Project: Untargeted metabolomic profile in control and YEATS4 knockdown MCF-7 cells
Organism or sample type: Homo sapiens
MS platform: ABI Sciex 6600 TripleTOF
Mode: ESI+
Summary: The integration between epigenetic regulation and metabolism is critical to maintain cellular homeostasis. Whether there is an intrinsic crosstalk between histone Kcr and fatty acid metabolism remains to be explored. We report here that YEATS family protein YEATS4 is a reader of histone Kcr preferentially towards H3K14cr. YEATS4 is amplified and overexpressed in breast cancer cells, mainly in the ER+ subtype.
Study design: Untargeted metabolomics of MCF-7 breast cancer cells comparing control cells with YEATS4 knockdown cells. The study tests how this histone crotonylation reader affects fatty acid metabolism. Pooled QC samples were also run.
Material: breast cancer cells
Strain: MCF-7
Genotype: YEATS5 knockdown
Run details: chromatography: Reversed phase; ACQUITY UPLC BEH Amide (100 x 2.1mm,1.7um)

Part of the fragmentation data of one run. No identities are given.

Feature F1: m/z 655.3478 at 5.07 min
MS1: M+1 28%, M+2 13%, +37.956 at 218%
# ++++ (60-100%)
655.346
# ++ (5-25%)
617.388
# + (0-5%)
611.310	176.880	637.339	638.323	178.882	593.340	653.315

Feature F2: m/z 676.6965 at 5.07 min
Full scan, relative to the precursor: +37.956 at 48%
# ++++ (60-100%)
508.687	176.882
# +++ (25-60%)
454.711	452.715
# ++ (5-25%)
552.698	510.686	178.880	372.765	374.762	456.709	472.735	314.799	370.759	416.788

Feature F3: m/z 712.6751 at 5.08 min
# ++++ (60-100%)
508.687	176.882
# +++ (25-60%)
454.708	452.727	396.812	472.732	550.711	552.701
# ++ (5-25%)
178.886	314.862	372.767	374.762	418.882	456.808

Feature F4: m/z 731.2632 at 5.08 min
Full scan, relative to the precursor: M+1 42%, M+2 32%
# ++++ (60-100%)
701.242
# +++ (25-60%)
176.878	178.878	412.790
# ++ (5-25%)
370.765	332.839	510.759	657.233	195.799	330.827	428.809	429.834	468.759	469.733

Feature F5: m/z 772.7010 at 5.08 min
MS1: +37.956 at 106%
# ++++ (60-100%)
550.694
# +++ (25-60%)
508.687	568.724	606.659	552.704	470.745	176.880	452.715
# ++ (5-25%)
648.661	701.249	468.762	512.746	514.762	666.714

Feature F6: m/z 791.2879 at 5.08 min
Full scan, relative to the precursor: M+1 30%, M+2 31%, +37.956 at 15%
# ++++ (60-100%)
701.253
# +++ (25-60%)
693.304
# ++ (5-25%)
176.882	657.219	713.235
# + (0-5%)
550.714	552.661	649.252	731.270

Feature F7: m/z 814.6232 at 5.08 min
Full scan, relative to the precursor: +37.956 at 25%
# ++++ (60-100%)
646.605	592.635	701.242
# +++ (25-60%)
610.653	690.602	693.297
# ++ (5-25%)
590.629	176.886	178.871	263.173	534.737	550.740	594.745	632.707

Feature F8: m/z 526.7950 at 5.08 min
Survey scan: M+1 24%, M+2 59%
# ++++ (60-100%)
176.884
# ++ (5-25%)
182.874	302.829	304.831	316.302	330.819	358.775	367.988	376.966	402.721	452.724	318.059	318.811	319.120

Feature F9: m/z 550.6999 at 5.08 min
# ++++ (60-100%)
176.880
# +++ (25-60%)
452.718	314.804
# ++ (5-25%)
178.888	58.980	74.001	120.062	204.948	308.987	322.178	354.928	390.821	398.886	399.001

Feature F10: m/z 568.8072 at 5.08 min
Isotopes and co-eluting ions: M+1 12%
# ++++ (60-100%)
176.882
# ++ (5-25%)
372.759	253.297	291.283	370.762	116.115	262.872	314.804	316.802	335.236	345.265	388.178	420.748	426.760

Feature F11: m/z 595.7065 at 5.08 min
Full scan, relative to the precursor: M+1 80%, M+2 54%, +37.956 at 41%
# ++++ (60-100%)
176.878
# +++ (25-60%)
178.892	316.802
# ++ (5-25%)
58.039	75.002	160.010	180.878	194.974	213.198	292.957	354.791	433.832	471.813	543.282

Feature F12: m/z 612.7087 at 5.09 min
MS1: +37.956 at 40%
# ++++ (60-100%)
176.884	452.727
# +++ (25-60%)
372.759	426.798	444.707
# ++ (5-25%)
314.802	316.810	318.902	370.776	388.729	416.736	416.888	446.891	470.739

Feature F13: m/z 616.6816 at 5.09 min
# ++++ (60-100%)
396.801	176.878	454.723
# +++ (25-60%)
178.880	314.847	320.888	372.762	403.305	452.712	456.700	510.692
# ++ (5-25%)
182.039	226.047	244.761

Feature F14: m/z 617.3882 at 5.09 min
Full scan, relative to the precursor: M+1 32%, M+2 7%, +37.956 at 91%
# ++++ (60-100%)
617.388
# + (0-5%)
399.257	498.315	555.387	599.384	382.226	615.483	253.174	358.222	470.315

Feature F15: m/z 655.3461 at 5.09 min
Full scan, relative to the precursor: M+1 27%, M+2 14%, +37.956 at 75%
# ++++ (60-100%)
655.346
# ++ (5-25%)
617.399
# + (0-5%)
611.327	637.329	176.882

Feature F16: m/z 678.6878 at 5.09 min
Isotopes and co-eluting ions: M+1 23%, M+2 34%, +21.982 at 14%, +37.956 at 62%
# ++++ (60-100%)
655.339
# +++ (25-60%)
510.676
# ++ (5-25%)
454.720	456.712
# + (0-5%)
176.882	178.880	452.721	512.701	611.338	637.339

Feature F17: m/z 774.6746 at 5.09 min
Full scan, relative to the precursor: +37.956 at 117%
# ++++ (60-100%)
606.669	552.695
# +++ (25-60%)
508.706	590.639
# ++ (5-25%)
176.880	608.658	550.688	454.726	452.709	510.701	570.740	650.685	178.877	280.032

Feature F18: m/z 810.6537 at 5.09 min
# ++++ (60-100%)
606.673	552.695
# +++ (25-60%)
508.693	650.671	176.878	550.691	590.649	593.621
# ++ (5-25%)
554.811	570.703	582.620	608.668	688.631	704.666

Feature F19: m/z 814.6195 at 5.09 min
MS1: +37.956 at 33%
# ++++ (60-100%)
646.608
# +++ (25-60%)
592.639	690.639	176.884	550.744	590.622	606.663	610.674
# ++ (5-25%)
94.929	534.718	584.630	608.651	648.597	648.740

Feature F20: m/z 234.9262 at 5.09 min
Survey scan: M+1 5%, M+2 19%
# ++++ (60-100%)
178.875	136.947
# ++ (5-25%)
40.046	60.046	103.134	107.003	156.007	176.890	178.191	180.886	188.811	190.990	211.204	215.082

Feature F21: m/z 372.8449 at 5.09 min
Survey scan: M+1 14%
# ++++ (60-100%)
176.884
# ++ (5-25%)
178.882

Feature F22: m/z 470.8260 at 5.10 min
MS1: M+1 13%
# ++++ (60-100%)
176.880
# ++ (5-25%)
148.948	60.062	94.927	104.878	136.929	162.099	178.873	192.912	259.275	294.137	316.810	342.929	348.902

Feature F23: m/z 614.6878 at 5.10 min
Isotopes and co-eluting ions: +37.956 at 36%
# ++++ (60-100%)
176.877	452.724	508.684	178.877
# +++ (25-60%)
454.723
# ++ (5-25%)
314.847	358.836	372.770	374.767	396.801	418.753	418.877	446.703	97.916

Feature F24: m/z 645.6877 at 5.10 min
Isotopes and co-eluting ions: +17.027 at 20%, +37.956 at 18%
# ++++ (60-100%)
176.878
# +++ (25-60%)
178.877	454.708
# ++ (5-25%)
200.924	214.931	232.996	255.782	257.114	270.972	273.016	313.773	327.749	331.666	332.713

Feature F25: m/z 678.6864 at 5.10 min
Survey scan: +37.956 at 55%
# ++++ (60-100%)
510.679
# +++ (25-60%)
456.715	454.708
# ++ (5-25%)
176.884	90.924	178.890	452.730	482.783	484.703	508.677	512.695	554.672	243.028	323.906

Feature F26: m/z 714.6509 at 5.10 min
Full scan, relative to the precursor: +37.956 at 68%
# ++++ (60-100%)
510.682
# +++ (25-60%)
590.622	176.884	454.714
# ++ (5-25%)
396.817	414.831	452.736	456.733	494.789	552.701	554.725	608.686	178.886	180.839

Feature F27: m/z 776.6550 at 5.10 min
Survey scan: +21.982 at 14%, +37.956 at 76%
# ++++ (60-100%)
590.626
# +++ (25-60%)
608.655	510.679
# ++ (5-25%)
592.656	176.878	178.880	508.687	554.692	246.175	452.718	472.763	552.708	572.726	591.637

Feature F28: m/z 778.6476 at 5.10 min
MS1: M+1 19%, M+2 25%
# ++++ (60-100%)
592.635
# +++ (25-60%)
610.667
# ++ (5-25%)
176.882	512.685	178.878	458.736	510.679	554.715	590.643	594.622	177.904	207.817	278.177	345.991

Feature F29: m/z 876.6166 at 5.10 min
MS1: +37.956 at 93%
# ++++ (60-100%)
646.590	648.607	690.617
# +++ (25-60%)
692.601	660.599
# ++ (5-25%)
176.882	592.649	659.595	708.664	590.626	610.678	669.591	746.858	42.060

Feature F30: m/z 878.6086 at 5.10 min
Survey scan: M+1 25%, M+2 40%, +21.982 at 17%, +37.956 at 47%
# ++++ (60-100%)
648.611
# +++ (25-60%)
692.623
# ++ (5-25%)
646.615	650.588	661.596	176.880	197.070	512.806	592.629	594.632	690.624	694.607	710.618	204.200

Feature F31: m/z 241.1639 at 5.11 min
# ++++ (60-100%)
241.167	98.979
# +++ (25-60%)
178.882
# ++ (5-25%)
96.931	94.933	84.087	176.881	196.105
# + (0-5%)
40.966	58.071	70.071	71.954	98.100	112.080

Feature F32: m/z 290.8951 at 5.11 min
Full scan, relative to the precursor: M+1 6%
# ++++ (60-100%)
94.931
# +++ (25-60%)
241.165	98.978
# ++ (5-25%)
50.044	52.901	69.070	84.087	87.077	96.000	101.870	121.124	124.098	126.901	168.189

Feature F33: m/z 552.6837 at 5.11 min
# ++++ (60-100%)
176.881	178.879	452.712	454.712
# ++ (5-25%)
94.937	115.989	133.822	173.144	190.907	218.193	253.797	274.915	314.805	315.281

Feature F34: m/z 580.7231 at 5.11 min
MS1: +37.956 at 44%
# ++++ (60-100%)
176.882
# +++ (25-60%)
314.792	456.734
# ++ (5-25%)
178.877	181.086	202.053	332.799	356.002	370.790	410.737	448.226	474.712	489.859	572.377

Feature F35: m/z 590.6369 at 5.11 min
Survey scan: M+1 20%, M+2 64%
# ++++ (60-100%)
176.875	334.878	432.870	452.724
# +++ (25-60%)
350.905
# ++ (5-25%)
62.890	138.921	178.884	180.871	229.119	234.851	245.059	247.036	249.967

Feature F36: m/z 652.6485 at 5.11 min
# ++++ (60-100%)
176.877
# +++ (25-60%)
437.967	452.709	456.812	590.647	596.601
# ++ (5-25%)
77.990	126.042	142.098	178.871	221.021	312.105	358.848	396.812

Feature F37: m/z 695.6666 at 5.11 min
# ++++ (60-100%)
176.879
# +++ (25-60%)
651.274	178.882	221.044	652.261
# ++ (5-25%)
40.935	197.923	232.861	240.293	333.812	372.757	374.762	392.819	424.922

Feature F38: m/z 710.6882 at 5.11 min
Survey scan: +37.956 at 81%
# ++++ (60-100%)
452.718	550.715	176.881	470.716
# +++ (25-60%)
372.768	416.760	416.886	512.734	514.734
# ++ (5-25%)
129.880	174.959	193.209	232.850	273.105

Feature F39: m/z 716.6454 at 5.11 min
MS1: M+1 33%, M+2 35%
# ++++ (60-100%)
176.875	592.643	432.917	452.781
# +++ (25-60%)
70.924	97.085	149.934	176.013	178.869	197.811	206.246	231.187	275.248	282.866

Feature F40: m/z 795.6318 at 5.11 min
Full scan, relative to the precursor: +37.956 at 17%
# ++++ (60-100%)
176.881	456.146	609.759
# +++ (25-60%)
61.080	65.045	98.860	117.086	148.962	223.750	231.767	232.797	254.121	307.871	378.272

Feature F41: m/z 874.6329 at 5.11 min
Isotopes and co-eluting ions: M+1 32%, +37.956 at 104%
# ++++ (60-100%)
688.636	690.607
# +++ (25-60%)
646.613	590.626	706.638
# ++ (5-25%)
176.882	592.633	608.673	648.626	652.673	670.658	708.627	136.944	138.173

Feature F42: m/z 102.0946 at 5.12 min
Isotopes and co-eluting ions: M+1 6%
# ++++ (60-100%)
58.067
# +++ (25-60%)
59.075
# ++ (5-25%)
41.041	42.036
# + (0-5%)
43.059	57.897	72.045	87.068	42.902	44.054	45.029	46.997	53.017	55.005

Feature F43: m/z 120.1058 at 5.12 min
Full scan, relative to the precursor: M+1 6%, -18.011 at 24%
# ++++ (60-100%)
58.066	102.093
# +++ (25-60%)
59.075
# ++ (5-25%)
43.018	60.081	74.096
# + (0-5%)
120.104

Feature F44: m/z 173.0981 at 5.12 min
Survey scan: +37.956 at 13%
# ++++ (60-100%)
70.065
# +++ (25-60%)
102.094
# ++ (5-25%)
58.071	173.096	59.072	43.053	55.056	60.083	69.034	72.938	96.051	116.082	40.962	53.034

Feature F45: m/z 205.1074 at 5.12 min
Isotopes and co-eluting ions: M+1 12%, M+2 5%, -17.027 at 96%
# ++++ (60-100%)
100.023
# +++ (25-60%)
60.084
# ++ (5-25%)
85.029	86.034	146.030	67.045	74.008

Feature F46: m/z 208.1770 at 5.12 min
# ++++ (60-100%)
208.176
# ++ (5-25%)
193.150	178.133	192.147	100.028
# + (0-5%)
45.918	56.909	86.038	110.058	113.003	123.076	126.030	135.075	148.036

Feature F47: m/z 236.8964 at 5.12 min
# ++++ (60-100%)
40.962	94.934	125.071	176.879
# ++ (5-25%)
57.067	60.045	108.048	166.199	167.882	174.058	193.158	208.180	152.079	153.116

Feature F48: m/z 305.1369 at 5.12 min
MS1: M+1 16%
# ++++ (60-100%)
112.090	150.064
# +++ (25-60%)
110.076	124.078	156.086	199.092	244.116	270.099	83.064	134.063	139.057	214.110	226.104	232.116

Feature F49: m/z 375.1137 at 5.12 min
# ++++ (60-100%)
176.884
# ++ (5-25%)
276.834	178.881	232.846

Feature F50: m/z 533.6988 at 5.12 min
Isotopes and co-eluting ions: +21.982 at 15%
# ++++ (60-100%)
176.886
# +++ (25-60%)
367.075
# ++ (5-25%)
89.878	103.075	133.090	143.019	155.932	177.884	178.875	208.154	252.768	267.063	276.831	330.199

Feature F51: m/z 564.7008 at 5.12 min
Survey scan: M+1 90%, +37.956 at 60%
# ++++ (60-100%)
176.881	240.009	531.344
# +++ (25-60%)
72.084	152.168	178.160	192.048	194.159	221.092	222.130	316.215	317.193	344.271	389.714

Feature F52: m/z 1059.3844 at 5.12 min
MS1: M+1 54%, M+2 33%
# ++++ (60-100%)
780.529	815.615
# +++ (25-60%)
71.040	162.201	168.997	176.963	199.066	308.910	313.007	343.195	349.690	419.427	440.202	463.538

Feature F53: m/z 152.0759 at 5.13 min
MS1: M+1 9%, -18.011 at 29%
# ++++ (60-100%)
72.082	55.056	58.066	107.077	134.063
# +++ (25-60%)
63.006	80.053
# ++ (5-25%)
56.051	57.063	79.058	87.006	97.052	106.060	108.062

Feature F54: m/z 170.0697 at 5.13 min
# ++++ (60-100%)
124.087	134.065
# +++ (25-60%)
68.051	70.067	80.050	83.069	96.067	97.070	135.075	139.054	152.060
# ++ (5-25%)
40.010	56.052	65.043

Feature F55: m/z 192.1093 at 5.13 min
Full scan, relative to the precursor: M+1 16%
# ++++ (60-100%)
192.107	147.107
# +++ (25-60%)
146.100
# ++ (5-25%)
177.083	43.018	53.977	62.932	64.987	103.959	119.084	132.084	135.949	148.041	188.779

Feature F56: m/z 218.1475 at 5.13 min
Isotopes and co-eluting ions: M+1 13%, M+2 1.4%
# ++++ (60-100%)
159.070	85.030	113.064
# +++ (25-60%)
87.044
# ++ (5-25%)
43.019	60.083	115.047	69.038

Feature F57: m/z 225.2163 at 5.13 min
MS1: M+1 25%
# ++++ (60-100%)
96.084
# +++ (25-60%)
159.070	75.095	83.003	111.005	113.060
# ++ (5-25%)
70.065	81.064	86.912	93.040	101.015	105.039	119.024	124.036

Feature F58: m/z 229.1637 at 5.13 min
# ++++ (60-100%)
70.068	112.080	142.090
# +++ (25-60%)
58.062	73.035	82.040	84.083	86.061	94.046	110.063	111.078	118.109	123.052	146.919

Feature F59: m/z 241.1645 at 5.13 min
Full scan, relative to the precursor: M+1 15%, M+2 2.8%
# ++++ (60-100%)
98.979	241.163
# ++ (5-25%)
84.084	58.065	178.877	196.101	40.960	96.930	98.097	128.110

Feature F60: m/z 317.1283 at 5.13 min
# ++++ (60-100%)
176.881	178.883	98.976
# +++ (25-60%)
147.092	241.165
# ++ (5-25%)
41.954	94.929	95.923	114.077	119.091	128.078	160.902	196.115	241.770

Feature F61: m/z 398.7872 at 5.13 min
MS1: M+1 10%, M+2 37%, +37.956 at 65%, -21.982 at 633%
# ++++ (60-100%)
176.883	250.100
# +++ (25-60%)
40.964	101.063	160.911	199.167	256.128	256.918	298.815	314.964	244.729	244.918	247.102	247.854

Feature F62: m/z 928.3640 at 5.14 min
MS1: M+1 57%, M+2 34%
# ++++ (60-100%)
176.884	568.715	711.586	746.659	777.716	816.804	923.469
# +++ (25-60%)
67.074	74.963	108.064	112.861	128.132	135.829	200.037

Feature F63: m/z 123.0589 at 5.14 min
# ++++ (60-100%)
42.037	80.051
# +++ (25-60%)
41.027	78.036
# ++ (5-25%)
77.042	48.017	49.997	53.041	67.012	82.045	40.023	42.942	43.063	48.947

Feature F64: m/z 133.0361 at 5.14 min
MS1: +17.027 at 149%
# ++++ (60-100%)
61.010	41.039	44.052	72.003
# +++ (25-60%)
45.989	56.083	80.053	87.082	116.927	121.935	123.854	43.057	48.978	54.955

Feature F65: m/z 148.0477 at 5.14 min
# ++++ (60-100%)
74.007
# ++ (5-25%)
88.024	102.004	46.995
# + (0-5%)
44.981

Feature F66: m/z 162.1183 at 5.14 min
# ++++ (60-100%)
56.051	74.012	81.049	98.100
# +++ (25-60%)
42.037	43.019	55.055	57.055	58.066	60.077	64.931	71.065	72.069	75.068

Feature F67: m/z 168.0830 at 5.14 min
# ++++ (60-100%)
95.063
# ++ (5-25%)
68.052	109.067	107.065	97.078	82.055	83.063	124.089
# + (0-5%)
80.054

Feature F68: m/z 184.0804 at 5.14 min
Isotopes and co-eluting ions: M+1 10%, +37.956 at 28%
# ++++ (60-100%)
95.062
# +++ (25-60%)
86.099	82.999	125.002	98.986	71.075
# ++ (5-25%)
68.053	45.034	70.069	91.058	97.080	101.011	104.112	107.064

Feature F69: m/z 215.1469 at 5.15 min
# ++++ (60-100%)
72.082
# ++ (5-25%)
70.067	58.066	86.099	98.976	125.005

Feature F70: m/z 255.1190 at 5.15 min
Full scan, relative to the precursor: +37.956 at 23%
# ++++ (60-100%)
110.075
# +++ (25-60%)
156.081
# ++ (5-25%)
40.961	78.897	83.054	85.094	86.098	95.058	96.919	98.972	100.115	115.858	123.050	124.050

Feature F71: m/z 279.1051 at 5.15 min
# ++++ (60-100%)
149.026
# ++ (5-25%)
57.072	279.104	201.054

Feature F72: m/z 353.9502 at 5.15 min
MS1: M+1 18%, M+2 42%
# ++++ (60-100%)
285.910	149.024
# +++ (25-60%)
201.054	313.915	279.104	312.920	340.947	341.936
# ++ (5-25%)
97.028	103.082	126.934	138.913	199.084	208.034

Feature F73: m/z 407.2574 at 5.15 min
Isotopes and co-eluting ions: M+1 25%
# ++++ (60-100%)
407.261
# +++ (25-60%)
120.081	215.119
# ++ (5-25%)
46.066	88.086	94.904	97.077	107.912	113.046	123.089	171.927	173.094	187.029	190.104

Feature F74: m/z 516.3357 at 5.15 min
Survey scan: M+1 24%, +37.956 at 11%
# ++++ (60-100%)
516.336
# ++ (5-25%)
417.262	176.883
# + (0-5%)
399.257	253.184	257.175	370.262	70.067	86.101	178.877	225.135	243.140	292.871	371.239

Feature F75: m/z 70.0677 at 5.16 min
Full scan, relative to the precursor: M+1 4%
# ++++ (60-100%)
70.068
# ++ (5-25%)
42.038	42.954	68.057	40.989	45.992	50.048	51.004	53.042	55.969	56.334	57.367	58.742	59.485

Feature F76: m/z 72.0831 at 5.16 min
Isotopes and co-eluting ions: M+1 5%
# ++++ (60-100%)
42.033
# +++ (25-60%)
57.058	56.050	55.055
# ++ (5-25%)
53.043	72.084
# + (0-5%)
41.169	43.025	45.165	59.116

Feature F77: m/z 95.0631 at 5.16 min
# ++++ (60-100%)
41.038	54.037
# +++ (25-60%)
51.020	68.058	95.064	55.044	56.051	57.909	58.062	62.022	63.897	66.909	67.031	70.002

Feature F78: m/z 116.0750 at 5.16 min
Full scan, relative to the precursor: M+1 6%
# ++++ (60-100%)
70.068

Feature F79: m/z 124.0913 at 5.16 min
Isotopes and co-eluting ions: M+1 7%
# ++++ (60-100%)
42.034
# +++ (25-60%)
70.067
# ++ (5-25%)
95.064	82.053	68.052

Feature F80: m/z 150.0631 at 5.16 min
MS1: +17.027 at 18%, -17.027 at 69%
# ++++ (60-100%)
61.011
# +++ (25-60%)
56.051
# ++ (5-25%)
87.027	74.025

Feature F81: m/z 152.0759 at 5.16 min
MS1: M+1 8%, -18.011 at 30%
# ++++ (60-100%)
134.065	56.050	63.007	79.053	107.074	152.072
# +++ (25-60%)
61.017	65.041	74.027	94.065	106.067
# ++ (5-25%)
68.050	77.046	80.052

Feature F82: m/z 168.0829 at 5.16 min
# ++++ (60-100%)
95.063
# ++ (5-25%)
68.050	109.067	124.089	97.078	107.062	83.063	82.057

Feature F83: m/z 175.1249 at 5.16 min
# ++++ (60-100%)
70.065	95.062
# ++ (5-25%)
60.055	88.022	97.081	107.064	56.050	68.052	69.034	73.010	74.007	84.082	112.940	43.021

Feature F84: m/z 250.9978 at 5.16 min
# ++++ (60-100%)
223.987
# +++ (25-60%)
176.882	196.972	59.052	168.116	188.117
# ++ (5-25%)
76.076	94.931	98.973	111.068	116.076	139.140	144.039	169.185

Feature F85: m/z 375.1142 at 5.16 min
# ++++ (60-100%)
176.881
# +++ (25-60%)
227.122	276.841
# ++ (5-25%)
61.054	61.891	103.004	109.945	128.895	141.962	159.073	160.904	171.049	175.098	178.880

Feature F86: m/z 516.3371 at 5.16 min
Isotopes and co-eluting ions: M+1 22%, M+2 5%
# ++++ (60-100%)
516.336
# ++ (5-25%)
417.262
# + (0-5%)
257.173	253.184	399.252	498.319	86.096	370.265	215.150	225.133	115.092	176.886	243.140	288.219

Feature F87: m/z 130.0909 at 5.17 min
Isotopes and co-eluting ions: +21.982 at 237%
# ++++ (60-100%)
70.065
# ++ (5-25%)
43.058
# + (0-5%)
56.053	60.051	71.054	84.048	103.057	123.937	42.925	44.063	57.068	58.065	60.904	68.053

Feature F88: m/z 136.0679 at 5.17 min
# ++++ (60-100%)
119.038
# +++ (25-60%)
136.067
# ++ (5-25%)
91.057	92.029	94.042	67.031	109.015	65.016	70.067	82.040

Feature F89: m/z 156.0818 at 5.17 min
# ++++ (60-100%)
110.074
# +++ (25-60%)
83.065
# ++ (5-25%)
82.054	93.050	56.052	95.063	42.035	56.965	72.083	84.082	96.060	98.977
# + (0-5%)
51.023	54.989

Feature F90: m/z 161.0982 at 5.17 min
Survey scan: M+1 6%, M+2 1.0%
# ++++ (60-100%)
56.050	42.036	74.060
# +++ (25-60%)
98.062
# ++ (5-25%)
71.064	57.034	99.056	102.056	76.041	43.019	72.049	84.047	100.043	58.068

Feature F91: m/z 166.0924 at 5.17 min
# ++++ (60-100%)
120.083
# ++ (5-25%)
103.057	166.094	121.092	79.056	93.073	94.064	74.062	77.041	84.002	91.056	112.010
